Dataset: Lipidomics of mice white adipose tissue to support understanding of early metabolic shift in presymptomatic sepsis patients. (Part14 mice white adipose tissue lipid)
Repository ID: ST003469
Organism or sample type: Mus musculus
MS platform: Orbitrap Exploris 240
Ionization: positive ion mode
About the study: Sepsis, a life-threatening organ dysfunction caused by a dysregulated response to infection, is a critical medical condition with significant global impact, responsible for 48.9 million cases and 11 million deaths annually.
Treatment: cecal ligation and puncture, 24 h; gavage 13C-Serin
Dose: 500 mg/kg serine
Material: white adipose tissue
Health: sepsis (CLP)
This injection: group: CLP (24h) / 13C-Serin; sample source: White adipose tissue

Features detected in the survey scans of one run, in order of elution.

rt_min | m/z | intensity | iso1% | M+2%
14.18 | 690.602 | 1.7e6 | 51 | -
14.18 | 517.460 | 1.2e6 | - | -
14.18 | 722.528 | 1.0e6 | - | -
14.18 | 833.743 | 9.3e5 | - | -
14.18 | 1383.290 | 8.4e5 | - | -
14.18 | 1224.305 | 7.9e5 | - | -
14.18 | 889.303 | 7.6e5 | - | -
14.18 | 1226.304 | 7.6e5 | - | -
14.18 | 725.644 | 7.5e5 | - | -
14.18 | 681.542 | 7.2e5 | - | -
14.19 | 779.558 | 5.4e6 | 47 | 19
14.19 | 832.240 | 4.8e6 | 75 | 71
14.19 | 852.707 | 1.5e6 | 66 | -
14.19 | 679.527 | 1.4e6 | - | -
14.19 | 866.723 | 1.2e6 | 79 | -
14.19 | 728.617 | 1.0e6 | - | -
14.19 | 845.605 | 9.3e5 | - | -
14.19 | 683.500 | 9.0e5 | - | -
14.19 | 716.618 | 7.6e5 | - | -
14.19 | 888.303 | 7.5e5 | - | -
14.19 | 730.634 | 6.8e5 | - | -
14.19 | 862.692 | 6.5e5 | - | -
14.20 | 737.543 | 5.8e6 | 22 | -
14.20 | 753.601 | 5.5e6 | 47 | -
14.20 | 966.226 | 3.3e6 | 86 | 68
14.20 | 829.632 | 2.9e6 | 63 | 20
14.20 | 697.539 | 2.2e6 | 56 | -
14.20 | 792.708 | 1.6e6 | - | -
14.20 | 769.575 | 1.5e6 | 52 | -
14.20 | 672.628 | 9.8e5 | 51 | -
14.20 | 714.601 | 8.8e5 | - | -
14.20 | 713.513 | 7.3e5 | - | -
14.21 | 690.640 | 3.1e6 | 52 | -
14.21 | 1140.733 | 2.8e6 | 77 | 27
14.21 | 841.715 | 2.1e6 | 77 | -
14.21 | 691.528 | 1.6e6 | 57 | -
14.21 | 812.677 | 1.6e6 | - | -
14.21 | 711.554 | 1.3e6 | 37 | -
14.21 | 708.511 | 1.2e6 | 72 | -
14.21 | 707.501 | 9.6e5 | - | -
14.21 | 533.493 | 9.2e5 | - | -
14.21 | 816.300 | 8.2e5 | - | -
14.22 | 1323.396 | 5.2e6 | 103 | 69
14.22 | 1336.396 | 5.1e6 | 104 | 93
14.22 | 1322.393 | 3.7e6 | - | -
14.22 | 749.571 | 3.7e6 | 54 | 16
14.22 | 612.556 | 3.4e6 | 42 | -
14.22 | 755.615 | 3.3e6 | - | -
14.22 | 1335.391 | 2.4e6 | - | -
14.22 | 1315.292 | 1.6e6 | 114 | -
14.22 | 617.512 | 1.6e6 | 30 | -
14.22 | 1067.644 | 1.6e6 | 89 | -
14.22 | 765.543 | 1.5e6 | - | -
14.22 | 761.568 | 1.4e6 | 58 | -
14.22 | 984.743 | 1.3e6 | 67 | -
14.22 | 712.619 | 1.0e6 | - | -
14.22 | 1084.672 | 8.7e5 | - | -
14.22 | 771.588 | 8.6e5 | - | -
14.22 | 850.692 | 7.6e5 | 53 | -
14.23 | 870.695 | 4.4e6 | 68 | -
14.23 | 779.616 | 1.8e6 | 72 | -
14.23 | 595.530 | 8.2e5 | - | -
14.23 | 793.710 | 7.2e5 | - | -
14.24 | 830.726 | 3.5e6 | 53 | -
14.24 | 837.682 | 2.9e6 | 65 | -
14.24 | 719.602 | 9.0e5 | - | -
14.25 | 664.587 | 4.8e6 | 49 | -
14.25 | 1320.092 | 3.8e6 | 83 | 35
14.25 | 621.545 | 3.2e6 | 50 | -
14.25 | 874.653 | 2.6e6 | 58 | -
14.25 | 379.284 | 1.9e6 | - | -
14.25 | 1264.066 | 1.7e6 | 86 | -
14.25 | 708.649 | 1.0e6 | 44 | -
14.25 | 371.101 | 9.6e5 | - | -
14.25 | 720.649 | 7.9e5 | 47 | -
14.25 | 551.540 | 6.9e5 | - | -
14.26 | 782.630 | 2.3e6 | - | -
14.26 | 439.379 | 1.6e6 | - | -
14.26 | 1240.064 | 1.6e6 | 97 | -
14.26 | 735.623 | 1.4e6 | - | -
14.26 | 866.658 | 7.7e5 | - | -
14.26 | 702.214 | 6.9e5 | - | -
14.27 | 1376.118 | 5.0e6 | 83 | 43
14.27 | 1296.092 | 3.6e6 | 89 | -
14.27 | 832.738 | 1.8e6 | - | -
14.27 | 1440.152 | 1.0e6 | 132 | -
14.27 | 920.710 | 8.6e5 | 67 | -
14.28 | 1216.066 | 3.1e6 | 71 | -
14.28 | 850.673 | 2.0e6 | 53 | -
14.28 | 629.565 | 1.7e6 | 43 | -
14.28 | 597.545 | 1.7e6 | 41 | -
14.28 | 635.501 | 1.6e6 | 54 | -
14.28 | 313.274 | 1.4e6 | - | -
14.28 | 1428.151 | 1.3e6 | 109 | 58
14.28 | 876.654 | 1.2e6 | - | -
14.28 | 810.683 | 1.1e6 | - | -
14.29 | 647.459 | 6.0e6 | 50 | 12
14.29 | 902.795 | 3.7e6 | 66 | 23
14.29 | 1268.259 | 1.7e6 | 74 | 54
14.29 | 700.588 | 1.7e6 | 54 | -
14.29 | 1266.259 | 1.4e6 | - | -
14.29 | 805.704 | 1.3e6 | - | -
14.29 | 1348.122 | 1.1e6 | - | -
14.29 | 687.514 | 8.1e5 | - | -
14.29 | 907.754 | 7.7e5 | - | -
14.29 | 625.559 | 7.4e5 | - | -
14.29 | 1360.122 | 6.9e5 | - | -
14.31 | 1057.276 | 2.4e6 | 95 | 66
14.31 | 1056.275 | 2.1e6 | - | -
14.32 | 768.628 | 5.7e6 | 72 | 41
14.32 | 1171.417 | 4.7e6 | 86 | 65
14.32 | 1170.417 | 3.9e6 | - | -
14.32 | 1117.244 | 3.1e6 | 103 | 70
14.32 | 1156.384 | 2.2e6 | 94 | 67
14.32 | 1142.382 | 1.6e6 | 99 | 92
14.32 | 1155.382 | 1.5e6 | - | -
14.32 | 669.658 | 9.3e5 | - | -
14.32 | 1121.241 | 6.9e5 | - | -
14.32 | 667.528 | 6.5e5 | 51 | -
14.33 | 365.320 | 1.5e6 | - | -
14.33 | 781.630 | 1.2e6 | - | -
14.33 | 805.631 | 8.8e5 | 50 | -
14.34 | 655.527 | 4.5e6 | 51 | -
14.34 | 789.601 | 3.3e6 | 57 | 18
14.34 | 1131.295 | 2.3e6 | 87 | 59
14.34 | 1130.295 | 1.9e6 | - | -
14.34 | 805.576 | 1.1e6 | 64 | -
14.35 | 767.616 | 2.8e6 | - | -
14.35 | 838.692 | 1.7e6 | - | -
14.35 | 840.707 | 1.6e6 | - | -
14.35 | 744.593 | 1.5e6 | 60 | -
14.35 | 691.607 | 1.5e6 | - | -
14.35 | 671.502 | 1.1e6 | 41 | -
14.35 | 695.558 | 9.6e5 | 48 | -
14.35 | 843.648 | 6.8e5 | - | -
14.36 | 681.543 | 2.3e6 | 49 | -
14.36 | 706.598 | 2.0e6 | 54 | -
14.37 | 688.622 | 5.3e6 | 55 | -
14.37 | 808.645 | 1.3e6 | - | -
14.37 | 605.512 | 1.2e6 | 50 | -
14.37 | 697.517 | 7.6e5 | 51 | -
14.37 | 858.663 | 6.5e5 | 71 | -
14.38 | 721.575 | 2.8e6 | 49 | -
14.38 | 772.682 | 2.7e6 | 58 | -
14.38 | 600.556 | 1.8e6 | 45 | -
14.38 | 820.737 | 1.8e6 | 47 | -
14.38 | 732.650 | 1.4e6 | 45 | -
14.38 | 717.543 | 1.3e6 | 41 | -
14.38 | 656.618 | 1.2e6 | 43 | -
14.38 | 463.415 | 1.1e6 | - | -
14.38 | 828.647 | 8.5e5 | 45 | -
14.38 | 739.728 | 7.9e5 | 53 | -
14.39 | 640.624 | 5.0e6 | 44 | 10
14.39 | 630.619 | 4.0e6 | 52 | -
14.39 | 670.611 | 3.8e6 | 51 | 15
14.39 | 721.718 | 3.5e6 | 48 | 13
14.39 | 694.672 | 1.9e6 | 46 | -
14.39 | 744.651 | 1.6e6 | 41 | -
14.39 | 662.606 | 1.3e6 | 51 | -
14.39 | 856.739 | 1.2e6 | 70 | -
14.39 | 758.667 | 9.7e5 | 42 | -
14.40 | 693.543 | 2.9e6 | 51 | -
14.40 | 751.728 | 1.7e6 | 48 | -
14.40 | 730.635 | 1.0e6 | - | -
14.40 | 802.634 | 8.7e5 | 42 | -
14.41 | 834.679 | 3.8e6 | 61 | 20
14.41 | 828.708 | 3.0e6 | 77 | -
14.41 | 709.517 | 1.5e6 | 43 | -
14.41 | 656.583 | 1.2e6 | 47 | -
14.41 | 431.316 | 8.4e5 | - | -
14.41 | 822.681 | 7.2e5 | - | -
14.43 | 622.613 | 5.6e6 | 48 | 12
14.43 | 741.543 | 3.6e6 | 55 | 24
14.43 | 777.603 | 2.5e6 | 55 | -
14.43 | 604.603 | 2.2e6 | 45 | 17
14.43 | 934.345 | 2.0e6 | 88 | 81
14.43 | 644.595 | 1.5e6 | 59 | -
14.43 | 1267.261 | 1.4e6 | - | -
14.43 | 695.704 | 1.3e6 | 60 | -
14.43 | 793.575 | 1.2e6 | 47 | -
14.43 | 877.758 | 9.6e5 | - | -
14.43 | 1207.294 | 8.3e5 | 97 | 82
14.43 | 794.687 | 8.0e5 | 50 | -
14.44 | 736.643 | 3.8e6 | 47 | -
14.44 | 852.648 | 1.9e6 | 50 | 21
14.44 | 839.695 | 1.0e6 | - | -
14.44 | 682.632 | 7.7e5 | - | -
14.44 | 1382.291 | 7.0e5 | - | -
14.44 | 1206.293 | 6.9e5 | - | -
14.45 | 674.606 | 5.1e6 | 45 | -
14.45 | 729.543 | 3.6e6 | 55 | 20
14.45 | 815.618 | 2.1e6 | - | -
14.45 | 796.646 | 1.8e6 | 51 | -
14.45 | 626.572 | 1.8e6 | 44 | -
14.45 | 860.676 | 1.7e6 | 53 | -
14.45 | 533.493 | 9.2e5 | - | -
14.46 | 702.603 | 2.7e6 | 57 | -
14.46 | 852.707 | 1.4e6 | - | -
14.46 | 1390.313 | 1.4e6 | 114 | 110
14.46 | 1389.310 | 9.6e5 | - | -
